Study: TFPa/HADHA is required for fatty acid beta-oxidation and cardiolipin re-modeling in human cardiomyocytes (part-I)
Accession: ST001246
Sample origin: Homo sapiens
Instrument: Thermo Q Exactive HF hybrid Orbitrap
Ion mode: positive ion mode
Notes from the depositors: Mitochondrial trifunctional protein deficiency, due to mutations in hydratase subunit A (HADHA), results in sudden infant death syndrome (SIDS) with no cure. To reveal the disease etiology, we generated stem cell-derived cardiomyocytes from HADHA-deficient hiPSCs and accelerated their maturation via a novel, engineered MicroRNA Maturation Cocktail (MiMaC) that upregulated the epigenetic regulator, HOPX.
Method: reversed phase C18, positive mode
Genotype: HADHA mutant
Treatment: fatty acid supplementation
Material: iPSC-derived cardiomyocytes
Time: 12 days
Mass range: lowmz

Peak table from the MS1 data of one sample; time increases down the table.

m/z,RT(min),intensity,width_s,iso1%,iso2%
214.099,1.47,4.0e5,8,-,-
256.028,1.47,2.0e5,2,-,-
284.295,1.47,3.1e5,3,-,-
250.214,1.47,2.4e5,3,-,-
153.091,1.48,1.6e6,3,11,-
194.115,1.48,1.1e6,3,-,-
374.301,1.48,9.6e5,3,-,-
417.368,1.48,9.5e5,2,26,-
135.080,1.48,9.2e5,3,-,-
455.457,1.48,8.3e5,2,32,-
155.107,1.48,5.5e5,2,7,-
188.128,1.48,5.0e5,3,-,-
142.123,1.48,4.5e5,3,-,-
152.107,1.48,4.4e5,3,-,-
431.384,1.48,3.2e5,2,42,-
312.253,1.48,3.1e5,2,-,-
200.164,1.48,3.0e5,2,-,-
347.290,1.48,2.5e5,2,-,-
214.180,1.48,2.5e5,3,-,-
368.220,1.48,2.4e5,3,-,-
269.259,1.48,2.0e5,2,-,-
125.096,1.49,2.5e5,2,-,-
522.355,1.50,2.5e6,3,27,5
444.368,1.50,1.7e6,4,25,5
198.177,1.50,2.0e5,6,-,-
278.893,1.52,1.9e5,69,-,-
360.253,1.53,4.6e5,3,27,-
294.243,1.53,3.8e5,2,21,-
284.331,1.54,1.1e6,3,19,-
532.337,1.54,2.8e5,3,23,-
480.309,1.54,2.3e5,3,30,-
480.345,1.54,5.3e5,3,30,-
330.243,1.57,5.0e5,3,28,-
286.310,1.57,3.3e5,4,22,-
163.133,1.59,2.6e6,31,-,-
141.000,1.59,2.1e6,65,-,-
170.117,1.59,6.1e5,2,-,-
214.102,1.59,5.5e5,6,-,-
214.105,1.59,2.6e5,13,-,-
153.091,1.59,2.5e5,2,-,-
172.133,1.60,1.8e6,3,11,-
352.245,1.60,1.2e6,2,22,-
188.128,1.60,8.9e5,3,11,-
374.301,1.60,4.2e5,3,-,-
417.369,1.60,3.3e5,3,-,-
155.107,1.60,3.2e5,3,-,-
460.280,1.60,2.7e5,2,-,-
482.360,1.60,2.4e5,3,-,-
142.123,1.60,2.2e5,3,-,-
438.297,1.61,1.2e6,3,20,-
402.358,1.61,4.2e5,3,-,-
427.333,1.61,3.9e5,2,-,-
448.339,1.61,3.6e5,3,-,-
304.300,1.61,3.2e5,2,21,-
124.087,1.61,3.7e5,29,-,-
276.230,1.65,2.5e6,2,18,-
507.488,1.65,2.1e6,2,38,-
299.306,1.65,1.2e6,3,21,-
470.384,1.65,3.5e5,5,-,-
237.221,1.65,3.4e5,3,-,-
314.280,1.65,2.9e5,2,-,-
214.101,1.66,5.1e5,12,-,-
450.357,1.67,1.7e6,4,29,4
326.378,1.67,4.8e5,3,21,-
438.357,1.67,1.9e5,3,-,-
146.063,1.68,1.8e5,10,-,-
127.586,1.69,6.0e5,3,-,-
590.296,1.69,5.4e5,3,37,33
127.589,1.69,3.7e5,3,-,-
414.358,1.69,3.1e5,3,28,-
336.326,1.69,2.9e5,3,33,-
594.307,1.69,2.0e5,3,-,-
600.325,1.69,2.0e5,3,-,-
280.263,1.71,3.7e5,4,25,-
346.240,1.71,3.0e5,3,-,-
331.217,1.71,2.6e5,2,-,-
156.113,1.72,6.9e5,10,-,-
395.399,1.72,4.0e5,3,20,-
242.248,1.73,1.4e6,4,18,-
146.063,1.73,1.8e5,4,-,-
135.084,1.75,1.9e5,26,-,-
508.376,1.75,2.4e5,3,-,-
464.313,1.76,6.0e5,3,24,-
330.336,1.77,7.6e5,3,24,-
414.358,1.79,4.0e5,3,31,-
214.070,1.79,1.8e5,8,-,-
330.198,1.83,2.4e5,3,-,-
399.394,1.83,2.7e5,3,28,-
242.248,1.84,1.4e6,3,16,-
336.326,1.84,7.1e5,3,27,-
376.318,1.84,2.6e5,3,-,-
141.000,1.85,2.0e6,14,8,-
214.102,1.85,6.5e5,38,-,-
268.263,1.86,4.1e5,2,19,-
476.373,1.87,2.9e5,3,36,-
524.371,1.90,3.5e5,3,28,-
502.389,1.92,1.9e6,3,33,6
401.266,1.93,2.3e6,3,28,3
480.157,1.94,2.2e5,3,40,32
352.321,1.95,8.0e5,4,25,-
397.379,1.95,2.7e5,3,19,-
463.130,1.95,2.4e5,3,34,27
325.321,1.96,8.4e5,5,22,-
302.245,1.96,6.8e5,4,20,-
374.303,1.96,2.4e5,4,23,-
263.237,1.96,2.1e5,4,-,-
135.084,1.96,2.0e5,16,-,-
163.133,1.99,2.5e6,4,-,-
387.011,1.99,2.1e5,3,-,-
377.266,2.00,2.4e5,3,-,-
426.358,2.01,1.2e6,3,24,6
478.389,2.01,3.7e5,3,33,-
290.245,2.02,5.9e5,3,19,-
313.321,2.02,4.4e5,3,24,-
401.266,2.02,3.3e5,3,24,-
535.520,2.02,2.1e5,2,-,-
300.289,2.05,1.9e5,3,-,-
156.113,2.09,7.5e5,28,-,-
546.353,2.09,6.9e5,3,24,-
452.373,2.09,2.7e5,3,33,-
294.279,2.10,2.0e5,2,-,-
358.368,2.11,3.5e5,3,21,-
135.084,2.11,2.1e5,5,-,-
478.389,2.12,2.1e6,3,32,6
504.306,2.13,2.7e5,4,25,-
482.324,2.14,9.1e5,4,31,3
135.084,2.15,1.9e5,5,-,-
256.263,2.16,9.0e5,3,19,-
129.102,2.18,4.4e5,14,-,-
358.274,2.19,2.0e5,2,-,-
187.057,2.20,3.7e5,120,-,-
314.341,2.20,3.6e5,3,23,-
526.431,2.22,2.2e5,3,34,-
129.102,2.23,4.1e5,3,-,-
482.405,2.23,4.3e5,3,27,-
438.379,2.24,8.6e5,3,23,23
135.084,2.24,2.2e5,2,-,-
394.353,2.25,9.4e5,3,22,-
377.326,2.25,2.0e5,3,-,-
278.245,2.26,1.6e6,3,19,-
410.262,2.26,1.2e6,2,29,-
387.279,2.26,9.0e5,3,25,-
297.290,2.26,5.8e5,3,20,-
301.321,2.26,5.1e5,3,18,-
504.405,2.26,4.7e5,3,37,-
533.502,2.26,2.8e5,2,14,-
316.296,2.26,2.7e5,4,20,-
333.299,2.26,2.1e5,2,-,-
131.162,2.27,8.4e5,12,4,-
350.326,2.27,6.7e5,3,18,-
125.107,2.27,1.9e5,51,-,-
302.144,2.27,6.7e5,44,-,-
159.011,2.28,2.0e5,46,-,-
188.055,2.31,3.1e5,120,-,-
198.177,2.31,2.2e5,19,-,-
146.063,2.31,1.9e5,5,-,-
141.000,2.32,2.1e6,35,-,-
424.263,2.33,1.4e6,3,33,5
268.263,2.33,5.5e5,3,-,-
452.295,2.33,3.6e5,3,38,-
380.279,2.34,3.3e5,42,27,-
286.229,2.36,1.2e6,3,21,-
269.226,2.36,5.9e5,3,22,-
124.087,2.36,4.1e5,43,-,-
211.193,2.36,1.9e5,9,-,-
430.389,2.38,2.0e5,3,-,-
135.084,2.39,2.2e5,9,-,-
353.266,2.40,2.9e5,3,24,-
342.311,2.42,3.3e5,7,-,-
504.405,2.43,1.9e5,2,-,-
585.533,2.45,1.5e6,4,39,-
488.311,2.45,3.4e5,3,-,-
434.219,2.45,3.2e5,3,-,-
140.885,2.45,2.1e6,2,-,-
466.329,2.45,1.9e6,3,25,-
247.242,2.45,1.8e6,2,14,-
299.305,2.45,1.3e6,4,23,-
140.888,2.45,1.3e6,2,-,-
326.316,2.45,9.0e5,4,12,-
141.136,2.45,8.4e5,2,-,-
366.232,2.45,7.4e5,4,16,-
288.287,2.45,7.3e5,3,-,-
276.574,2.45,6.7e5,4,-,-
288.165,2.45,6.6e5,3,-,-
280.980,2.45,5.9e5,3,-,-
495.361,2.45,5.8e5,3,19,-
654.331,2.45,5.8e5,3,-,-
283.587,2.45,5.7e5,3,-,-
226.217,2.45,5.5e5,4,-,-
141.139,2.45,5.3e5,2,-,-
240.232,2.45,5.0e5,2,-,-
212.201,2.45,4.1e5,2,-,-
647.502,2.45,3.7e5,2,-,-
728.619,2.45,3.5e5,3,-,-
477.441,2.45,3.0e5,2,-,-
637.304,2.45,2.8e5,1,-,-
320.235,2.45,2.7e5,4,-,-
184.170,2.45,2.6e5,2,-,-
135.117,2.45,2.6e5,2,-,-
328.340,2.46,7.8e5,5,-,-
